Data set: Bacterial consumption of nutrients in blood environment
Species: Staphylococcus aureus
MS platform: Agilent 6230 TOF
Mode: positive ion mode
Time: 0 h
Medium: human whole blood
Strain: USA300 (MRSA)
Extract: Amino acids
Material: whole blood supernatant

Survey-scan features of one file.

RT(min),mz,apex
5.28,431.249,1.6e4
5.28,548.329,1.6e4
5.28,519.236,1.6e4
5.28,256.172,1.6e4
5.28,642.273,1.6e4
5.28,58.065,1.5e4
5.28,447.264,1.5e4
5.28,660.353,1.3e4
5.28,348.177,1.3e4
5.28,531.378,1.2e4
5.28,451.259,1.2e4
5.28,164.125,1.2e4
5.28,235.097,1.1e4
5.28,419.256,1.1e4
5.30,681.331,4.1e4
5.30,398.204,3.0e4
5.30,626.289,3.0e4
5.30,471.234,2.1e4
5.30,271.158,2.1e4
5.30,442.293,1.8e4
5.30,74.060,1.7e4
5.30,259.157,1.7e4
5.30,706.384,1.6e4
5.30,381.209,1.5e4
5.30,624.341,1.5e4
5.30,685.388,1.5e4
5.30,564.326,1.4e4
5.30,596.310,1.3e4
5.30,478.268,1.2e4
5.30,224.126,9.6e3
5.30,293.175,8.7e3
5.31,463.272,4.5e4
5.31,423.234,4.1e4
5.31,308.163,4.1e4
5.31,364.220,3.7e4
5.31,462.278,2.4e4
5.31,282.147,2.1e4
5.31,268.133,2.0e4
5.31,397.218,1.3e4
5.31,437.245,1.3e4
